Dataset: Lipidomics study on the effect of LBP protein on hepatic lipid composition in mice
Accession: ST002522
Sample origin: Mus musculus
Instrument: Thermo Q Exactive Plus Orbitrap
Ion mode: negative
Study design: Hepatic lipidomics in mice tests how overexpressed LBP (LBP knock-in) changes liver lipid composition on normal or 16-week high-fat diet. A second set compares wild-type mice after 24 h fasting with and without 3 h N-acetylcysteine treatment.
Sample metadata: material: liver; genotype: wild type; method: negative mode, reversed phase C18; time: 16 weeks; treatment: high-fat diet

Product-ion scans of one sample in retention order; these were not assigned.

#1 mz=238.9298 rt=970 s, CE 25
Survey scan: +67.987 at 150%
- LARGE (>50%): 102.955
- MEDIUM (15-50%): 126.903
- SMALL (<15%): 112.984 195.137 195.102

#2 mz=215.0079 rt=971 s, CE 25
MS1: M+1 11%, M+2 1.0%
- LARGE (>50%): 215.008
- SMALL (<15%): 215.057 214.959 215.047

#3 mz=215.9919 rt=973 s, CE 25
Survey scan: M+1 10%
- LARGE (>50%): 215.992
- SMALL (<15%): 144.007 157.861 125.871

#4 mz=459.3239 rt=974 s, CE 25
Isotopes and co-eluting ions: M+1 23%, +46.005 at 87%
- LARGE (>50%): 459.324
- MEDIUM (15-50%): 254.916
- SMALL (<15%): 102.955 265.146 322.901 437.127 374.757 110.936 186.928 76.878

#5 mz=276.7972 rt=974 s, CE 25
- LARGE (>50%): 276.797
- MEDIUM (15-50%): 126.903

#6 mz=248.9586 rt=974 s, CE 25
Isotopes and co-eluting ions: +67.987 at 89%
- LARGE (>50%): 112.984

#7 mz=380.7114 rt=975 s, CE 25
- LARGE (>50%): 126.903 380.711
- SMALL (<15%): 244.887

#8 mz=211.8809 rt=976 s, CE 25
- LARGE (>50%): 126.903
- MEDIUM (15-50%): 211.881

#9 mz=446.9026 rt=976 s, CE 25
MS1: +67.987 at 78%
- LARGE (>50%): 174.954 126.903
- MEDIUM (15-50%): 242.942
- SMALL (<15%): 227.840 206.214 227.862 348.350

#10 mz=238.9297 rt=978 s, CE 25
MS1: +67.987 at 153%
- LARGE (>50%): 102.955
- MEDIUM (15-50%): 126.903
- SMALL (<15%): 112.984 171.010 195.137

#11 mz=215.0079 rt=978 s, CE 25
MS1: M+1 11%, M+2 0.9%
- LARGE (>50%): 215.008
- SMALL (<15%): 214.959 215.046 215.056 215.070

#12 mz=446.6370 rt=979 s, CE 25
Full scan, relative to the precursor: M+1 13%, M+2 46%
- LARGE (>50%): 126.903 174.954
- MEDIUM (15-50%): 242.942 229.178
- SMALL (<15%): 166.183 422.779

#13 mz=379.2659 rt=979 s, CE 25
- LARGE (>50%): 174.954
- MEDIUM (15-50%): 242.941
- SMALL (<15%): 228.768 184.862 146.959

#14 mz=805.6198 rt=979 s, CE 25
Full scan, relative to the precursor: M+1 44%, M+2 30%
- LARGE (>50%): 627.517 759.611
- SMALL (<15%): 369.173 140.839 180.834 103.867

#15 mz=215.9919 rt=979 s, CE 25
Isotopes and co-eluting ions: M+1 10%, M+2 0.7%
- LARGE (>50%): 215.992
- SMALL (<15%): 144.007 157.862 125.871

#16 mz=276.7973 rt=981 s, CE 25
- LARGE (>50%): 276.797
- MEDIUM (15-50%): 126.903

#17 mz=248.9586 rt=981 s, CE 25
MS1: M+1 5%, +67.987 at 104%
- LARGE (>50%): 112.984

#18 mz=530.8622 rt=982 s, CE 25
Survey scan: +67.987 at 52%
- LARGE (>50%): 190.927
- MEDIUM (15-50%): 231.001 174.955 356.111 337.168 327.239 177.080 75.018

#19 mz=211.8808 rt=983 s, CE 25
- LARGE (>50%): 126.903
- MEDIUM (15-50%): 211.881

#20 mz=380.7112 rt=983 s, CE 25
- LARGE (>50%): 126.903 380.712
- SMALL (<15%): 244.887

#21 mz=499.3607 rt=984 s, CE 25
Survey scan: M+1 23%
- LARGE (>50%): 255.231 125.095 261.132
- MEDIUM (15-50%): 499.361 243.122 187.095
- SMALL (<15%): 126.904 294.884 174.954 226.965

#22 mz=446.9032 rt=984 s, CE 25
- LARGE (>50%): 126.903 174.955
- MEDIUM (15-50%): 242.941 227.857
- SMALL (<15%): 227.835 121.898

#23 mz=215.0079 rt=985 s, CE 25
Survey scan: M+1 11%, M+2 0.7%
- LARGE (>50%): 215.008
- SMALL (<15%): 215.056 214.958 215.047

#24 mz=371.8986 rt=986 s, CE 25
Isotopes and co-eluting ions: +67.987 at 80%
- LARGE (>50%): 235.923 103.918
- MEDIUM (15-50%): 231.023 218.146

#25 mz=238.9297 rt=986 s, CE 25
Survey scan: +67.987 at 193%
- LARGE (>50%): 102.955
- SMALL (<15%): 126.903 112.984 195.137 223.026

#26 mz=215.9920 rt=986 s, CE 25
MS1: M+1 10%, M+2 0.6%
- LARGE (>50%): 215.992
- SMALL (<15%): 144.007 157.861 125.871

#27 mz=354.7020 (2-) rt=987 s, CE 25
- LARGE (>50%): 354.702
- MEDIUM (15-50%): 126.903
- SMALL (<15%): 227.751 87.647 301.551 574.464 100.949 574.867 613.846 115.079

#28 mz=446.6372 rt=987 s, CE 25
- LARGE (>50%): 126.903 174.954
- MEDIUM (15-50%): 242.941 126.912
- SMALL (<15%): 335.395 284.961

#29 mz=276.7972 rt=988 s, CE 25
- LARGE (>50%): 276.797
- MEDIUM (15-50%): 126.903

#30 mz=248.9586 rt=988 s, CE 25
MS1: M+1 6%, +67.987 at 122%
- LARGE (>50%): 112.984
- SMALL (<15%): 136.908

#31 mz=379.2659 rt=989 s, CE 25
- LARGE (>50%): 174.954
- SMALL (<15%): 242.940 227.250

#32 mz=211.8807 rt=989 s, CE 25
- LARGE (>50%): 126.903
- MEDIUM (15-50%): 211.881

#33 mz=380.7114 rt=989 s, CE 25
- LARGE (>50%): 126.903 380.712
- SMALL (<15%): 228.268

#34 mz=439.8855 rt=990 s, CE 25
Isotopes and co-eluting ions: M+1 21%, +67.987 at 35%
- LARGE (>50%): 235.924
- MEDIUM (15-50%): 112.983 321.871 214.909 216.179 247.804 212.145 285.303 123.126

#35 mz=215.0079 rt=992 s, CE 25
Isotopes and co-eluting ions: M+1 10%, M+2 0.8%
- LARGE (>50%): 215.008
- SMALL (<15%): 215.056 215.047 214.959

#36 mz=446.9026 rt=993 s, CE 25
- LARGE (>50%): 126.903 174.954
- MEDIUM (15-50%): 242.941
- SMALL (<15%): 188.000 348.017 182.185 122.962 110.941

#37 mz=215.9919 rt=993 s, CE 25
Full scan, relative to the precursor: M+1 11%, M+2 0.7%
- LARGE (>50%): 215.992
- SMALL (<15%): 144.007 157.862 125.871

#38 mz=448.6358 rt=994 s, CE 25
- LARGE (>50%): 448.635
- MEDIUM (15-50%): 126.903
- SMALL (<15%): 228.455 301.542 299.296 161.235 81.324 214.725 154.586 78.013

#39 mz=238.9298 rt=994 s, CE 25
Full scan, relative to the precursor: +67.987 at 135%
- LARGE (>50%): 102.955
- MEDIUM (15-50%): 126.903
- SMALL (<15%): 112.984 195.138 223.026

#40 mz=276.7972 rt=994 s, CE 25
- LARGE (>50%): 276.797
- MEDIUM (15-50%): 126.903

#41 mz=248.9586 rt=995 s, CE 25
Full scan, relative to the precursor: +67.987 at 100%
- LARGE (>50%): 112.984

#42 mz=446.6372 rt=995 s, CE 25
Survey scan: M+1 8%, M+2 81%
- LARGE (>50%): 126.903 174.954
- MEDIUM (15-50%): 242.942
- SMALL (<15%): 228.777 110.932 111.150

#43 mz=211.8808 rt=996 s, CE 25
- LARGE (>50%): 126.903
- MEDIUM (15-50%): 211.881

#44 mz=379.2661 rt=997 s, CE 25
- LARGE (>50%): 174.954
- MEDIUM (15-50%): 242.942
- SMALL (<15%): 184.861

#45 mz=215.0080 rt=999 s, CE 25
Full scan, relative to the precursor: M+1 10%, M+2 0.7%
- LARGE (>50%): 215.008
- SMALL (<15%): 215.057 214.959 215.046 214.969

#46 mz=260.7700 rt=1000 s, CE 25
- LARGE (>50%): 126.903 260.770
- MEDIUM (15-50%): 187.096 125.095

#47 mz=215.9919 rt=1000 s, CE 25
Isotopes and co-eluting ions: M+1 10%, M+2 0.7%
- LARGE (>50%): 215.992
- SMALL (<15%): 144.007 125.871 157.861

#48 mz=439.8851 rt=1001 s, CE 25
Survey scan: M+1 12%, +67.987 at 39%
- LARGE (>50%): 235.925
- MEDIUM (15-50%): 112.984 229.181 321.870
- SMALL (<15%): 110.930 434.932 129.910 159.204

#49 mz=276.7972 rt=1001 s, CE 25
- LARGE (>50%): 276.797
- MEDIUM (15-50%): 126.903

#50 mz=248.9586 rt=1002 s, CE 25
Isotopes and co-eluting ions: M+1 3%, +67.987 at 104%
- LARGE (>50%): 112.984

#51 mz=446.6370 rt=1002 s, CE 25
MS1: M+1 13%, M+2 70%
- LARGE (>50%): 126.903 174.954
- MEDIUM (15-50%): 242.942 231.030
- SMALL (<15%): 246.113 301.836 152.966 339.714

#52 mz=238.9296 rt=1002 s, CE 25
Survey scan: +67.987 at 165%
- LARGE (>50%): 102.955
- MEDIUM (15-50%): 126.903
- SMALL (<15%): 112.984 195.137

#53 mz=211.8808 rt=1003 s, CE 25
- LARGE (>50%): 126.903
- MEDIUM (15-50%): 211.881

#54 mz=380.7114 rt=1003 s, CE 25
- LARGE (>50%): 126.903 380.712
- SMALL (<15%): 244.887

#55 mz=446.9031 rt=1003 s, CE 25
- LARGE (>50%): 126.903 174.954
- MEDIUM (15-50%): 242.941
- SMALL (<15%): 153.014 310.859 303.090 208.864

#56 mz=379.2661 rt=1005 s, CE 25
- LARGE (>50%): 174.954
- SMALL (<15%): 242.941 184.862 146.960

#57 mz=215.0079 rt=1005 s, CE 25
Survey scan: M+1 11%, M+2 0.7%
- LARGE (>50%): 215.008
- SMALL (<15%): 214.958

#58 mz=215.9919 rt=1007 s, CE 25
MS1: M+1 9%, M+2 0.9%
- LARGE (>50%): 215.991
- SMALL (<15%): 144.007 125.872 157.861

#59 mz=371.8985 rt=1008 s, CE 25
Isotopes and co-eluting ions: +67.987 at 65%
- LARGE (>50%): 191.916 103.919 235.926 153.662 103.222 147.472 76.470 90.649

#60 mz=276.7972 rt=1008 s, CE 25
- LARGE (>50%): 276.797
- MEDIUM (15-50%): 126.903
